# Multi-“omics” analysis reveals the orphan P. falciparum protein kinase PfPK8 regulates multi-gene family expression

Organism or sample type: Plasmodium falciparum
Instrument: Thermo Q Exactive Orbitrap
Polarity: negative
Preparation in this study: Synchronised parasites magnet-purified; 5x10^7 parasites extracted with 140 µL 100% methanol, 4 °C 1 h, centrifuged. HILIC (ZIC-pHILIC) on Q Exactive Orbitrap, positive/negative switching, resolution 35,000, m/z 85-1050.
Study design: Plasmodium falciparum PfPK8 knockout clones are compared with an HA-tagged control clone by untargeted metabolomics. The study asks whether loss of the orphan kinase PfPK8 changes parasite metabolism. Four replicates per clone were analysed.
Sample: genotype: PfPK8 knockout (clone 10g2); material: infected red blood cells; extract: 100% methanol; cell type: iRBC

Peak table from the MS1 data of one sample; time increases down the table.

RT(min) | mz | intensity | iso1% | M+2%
13.90 | 523.153 | 1.2e5 | - | -
13.90 | 146.031 | 6.4e4 | - | -
13.90 | 164.072 | 6.2e4 | - | -
13.92 | 684.084 | 2.5e5 | 30 | -
13.92 | 232.046 | 2.2e5 | - | -
13.92 | 248.023 | 1.7e5 | - | -
13.92 | 168.043 | 1.1e5 | - | -
13.92 | 187.073 | 6.8e4 | - | -
13.92 | 115.004 | 6.2e4 | - | -
13.92 | 1004.648 | 6.1e4 | 112 | -
13.92 | 186.065 | 5.0e4 | - | -
13.94 | 265.083 | 1.8e5 | - | -
13.94 | 273.073 | 6.3e4 | - | -
13.95 | 698.080 | 7.0e4 | - | -
13.95 | 410.028 | 6.6e4 | - | -
13.95 | 217.083 | 6.2e4 | - | -
13.97 | 568.157 | 2.1e5 | 32 | -
13.97 | 230.054 | 1.3e5 | - | -
13.97 | 151.021 | 1.2e5 | - | -
13.97 | 964.164 | 9.8e4 | - | -
13.97 | 311.169 | 7.2e4 | - | -
13.98 | 1147.198 | 3.6e5 | 86 | -
13.98 | 608.138 | 2.3e5 | 35 | 17
13.98 | 662.604 | 1.5e5 | - | -
13.98 | 340.127 | 8.6e4 | - | -
13.98 | 540.016 | 8.5e4 | - | -
14.00 | 969.688 | 3.4e5 | 31 | -
14.00 | 171.078 | 5.2e4 | - | -
14.00 | 255.246 | 5.1e4 | - | -
14.03 | 165.526 | 1.1e5 | - | -
14.04 | 306.028 | 3.6e5 | - | -
14.04 | 210.088 | 2.6e5 | - | -
14.04 | 107.690 | 1.8e5 | - | -
14.04 | 243.614 | 1.4e5 | 25 | -
14.04 | 348.105 | 1.1e5 | - | -
14.04 | 408.012 | 1.1e5 | - | -
14.04 | 107.687 | 5.8e4 | - | -
14.06 | 662.222 | 3.1e5 | - | -
14.06 | 423.153 | 2.8e5 | - | -
14.06 | 310.077 | 1.6e5 | - | -
14.06 | 179.046 | 1.2e5 | - | -
14.06 | 404.047 | 5.3e4 | - | -
14.06 | 141.067 | 5.0e4 | - | -
14.07 | 1122.731 | 2.8e5 | 90 | -
14.07 | 662.008 | 2.7e5 | - | -
14.07 | 228.099 | 2.4e5 | - | -
14.07 | 469.065 | 1.8e5 | - | -
14.07 | 153.067 | 1.7e5 | - | -
14.07 | 197.057 | 1.4e5 | - | -
14.07 | 177.034 | 1.3e5 | - | -
14.07 | 242.078 | 9.8e4 | - | -
14.07 | 260.088 | 9.7e4 | - | -
14.07 | 269.249 | 9.1e4 | - | -
14.07 | 107.802 | 8.2e4 | - | -
14.09 | 288.066 | 3.8e5 | 11 | -
14.09 | 358.210 | 2.9e5 | - | -
14.09 | 153.532 | 2.1e5 | - | -
14.09 | 369.987 | 1.6e5 | - | -
14.09 | 98.967 | 1.2e5 | - | -
14.09 | 135.541 | 1.1e5 | - | -
14.09 | 145.062 | 1.1e5 | - | -
14.09 | 87.056 | 1.1e5 | - | -
14.11 | 143.046 | 2.8e5 | - | -
14.11 | 121.041 | 1.9e5 | - | -
14.11 | 129.541 | 1.3e5 | - | -
14.11 | 160.007 | 1.2e5 | - | -
14.12 | 254.078 | 4.4e5 | 9 | -
14.12 | 306.144 | 3.2e5 | - | -
14.12 | 367.990 | 2.3e5 | - | -
14.14 | 920.244 | 3.8e5 | 60 | 31
14.14 | 1098.256 | 1.4e5 | 116 | -
14.14 | 1251.800 | 1.1e5 | 99 | -
14.14 | 99.056 | 5.5e4 | - | -
14.15 | 1227.330 | 1.2e5 | - | -
14.17 | 302.100 | 1.7e5 | - | -
14.17 | 337.044 | 1.6e5 | - | -
14.19 | 211.075 | 1.3e5 | - | -
14.21 | 112.978 | 2.9e5 | - | -
14.21 | 1085.271 | 1.9e5 | 49 | 26
14.21 | 636.145 | 1.1e5 | - | -
14.21 | 1134.215 | 8.3e4 | 58 | -
14.21 | 942.224 | 7.7e4 | - | -
14.21 | 766.342 | 7.2e4 | - | -
14.21 | 517.111 | 7.1e4 | - | -
14.21 | 87.045 | 5.8e4 | - | -
14.21 | 242.140 | 5.7e4 | - | -
14.21 | 99.045 | 5.2e4 | - | -
14.22 | 842.166 | 1.8e5 | 39 | -
14.22 | 478.090 | 1.1e5 | - | -
14.22 | 404.048 | 1.0e5 | - | -
14.22 | 363.098 | 1.0e5 | - | -
14.22 | 651.115 | 1.0e5 | - | -
14.22 | 637.139 | 6.9e4 | - | -
14.22 | 336.167 | 6.7e4 | - | -
14.24 | 533.106 | 4.8e5 | 14 | -
14.24 | 110.985 | 3.9e5 | - | -
14.24 | 418.069 | 3.1e5 | - | -
14.24 | 400.032 | 1.4e5 | - | -
14.24 | 689.185 | 1.1e5 | 22 | -
14.24 | 984.582 | 5.4e4 | - | -
14.24 | 1109.251 | 5.0e4 | - | -
14.25 | 635.142 | 3.7e5 | - | -
14.25 | 291.049 | 3.2e5 | - | -
14.25 | 344.032 | 1.4e5 | - | -
14.25 | 943.220 | 8.4e4 | - | -
14.25 | 508.121 | 7.2e4 | - | -
14.25 | 1107.253 | 5.4e4 | - | -
14.27 | 161.057 | 4.0e5 | - | -
14.27 | 651.169 | 2.5e5 | 29 | -
14.27 | 193.035 | 1.1e5 | - | -
14.27 | 391.136 | 8.6e4 | - | -
14.27 | 559.237 | 7.6e4 | - | -
14.27 | 796.227 | 7.2e4 | - | -
14.27 | 488.309 | 6.5e4 | - | -
14.29 | 215.033 | 4.1e5 | 5 | 38
14.29 | 242.052 | 2.2e5 | - | -
14.29 | 468.130 | 1.9e5 | 13 | -
14.29 | 428.178 | 1.6e5 | 28 | -
14.29 | 417.162 | 1.1e5 | - | -
14.29 | 389.131 | 1.0e5 | - | -
14.29 | 489.304 | 9.1e4 | - | -
14.29 | 563.321 | 8.3e4 | - | -
14.29 | 105.936 | 7.6e4 | - | -
14.29 | 800.172 | 7.0e4 | - | -
14.29 | 341.120 | 6.7e4 | - | -
14.29 | 657.123 | 6.2e4 | - | -
14.29 | 213.017 | 6.1e4 | - | -
14.29 | 369.251 | 5.6e4 | - | -
14.29 | 116.960 | 5.6e4 | - | -
14.29 | 602.165 | 5.3e4 | - | -
14.30 | 401.015 | 4.0e5 | 16 | -
14.30 | 359.119 | 1.6e5 | - | -
14.30 | 274.105 | 1.4e5 | - | -
14.30 | 310.115 | 1.4e5 | - | -
14.30 | 273.073 | 1.4e5 | - | -
14.30 | 250.093 | 1.1e5 | - | -
14.30 | 741.500 | 8.0e4 | - | -
14.30 | 149.046 | 7.8e4 | - | -
14.30 | 228.124 | 6.6e4 | - | -
14.30 | 713.474 | 6.0e4 | - | -
14.30 | 85.029 | 5.7e4 | - | -
14.30 | 583.097 | 5.6e4 | - | -
14.32 | 487.306 | 2.2e5 | - | -
14.32 | 174.041 | 2.2e5 | - | -
14.32 | 112.979 | 1.6e5 | - | -
14.32 | 515.329 | 1.3e5 | - | -
14.32 | 640.140 | 1.3e5 | - | -
14.32 | 180.060 | 1.0e5 | - | -
14.32 | 312.094 | 7.9e4 | - | -
14.32 | 193.072 | 6.8e4 | - | -
14.32 | 193.123 | 6.6e4 | - | -
14.32 | 516.279 | 6.4e4 | - | -
14.32 | 116.929 | 6.2e4 | - | -
14.32 | 242.187 | 5.5e4 | - | -
14.32 | 132.042 | 5.0e4 | - | -
14.33 | 298.114 | 3.2e5 | - | -
14.33 | 475.112 | 2.4e5 | - | -
14.33 | 258.039 | 1.3e5 | - | -
14.33 | 348.092 | 1.2e5 | - | -
14.33 | 489.143 | 1.2e5 | - | -
14.33 | 564.183 | 6.3e4 | - | -
14.33 | 744.555 | 6.2e4 | - | -
14.33 | 870.264 | 5.4e4 | - | -
14.33 | 132.020 | 5.3e4 | - | -
14.33 | 831.136 | 5.3e4 | - | -
14.35 | 131.035 | 1.8e5 | - | -
14.35 | 421.113 | 9.2e4 | - | -
14.35 | 497.093 | 8.9e4 | - | -
14.35 | 491.083 | 7.5e4 | - | -
14.35 | 187.098 | 7.0e4 | - | -
14.35 | 386.131 | 6.9e4 | - | -
14.35 | 315.140 | 6.3e4 | - | -
14.35 | 258.134 | 5.9e4 | - | -
14.35 | 299.073 | 5.4e4 | - | -
14.37 | 112.994 | 2.3e5 | - | -
14.38 | 329.112 | 2.7e5 | - | -
14.38 | 256.096 | 1.4e5 | - | -
14.38 | 112.997 | 1.0e5 | - | -
14.38 | 532.289 | 4.9e4 | - | -
14.40 | 314.136 | 4.8e5 | - | -
14.40 | 331.056 | 4.2e5 | - | -
14.40 | 563.180 | 2.0e5 | - | -
14.40 | 166.023 | 1.3e5 | - | -
14.40 | 257.151 | 1.2e5 | - | -
14.40 | 561.254 | 6.5e4 | - | -
14.40 | 112.999 | 5.7e4 | - | -
14.40 | 142.051 | 5.6e4 | - | -
14.41 | 232.046 | 4.8e5 | - | -
14.41 | 476.166 | 1.7e5 | - | -
14.41 | 370.235 | 1.3e5 | 21 | -
14.41 | 372.222 | 9.8e4 | - | -
14.41 | 572.183 | 9.6e4 | - | -
14.41 | 197.022 | 8.7e4 | - | -
14.41 | 357.178 | 7.4e4 | - | -
14.43 | 350.121 | 1.9e5 | - | -
14.43 | 386.238 | 1.5e5 | - | -
14.43 | 826.557 | 1.0e5 | - | -
14.43 | 282.109 | 7.7e4 | - | -
14.43 | 343.126 | 7.4e4 | - | -
14.43 | 311.169 | 7.4e4 | - | -
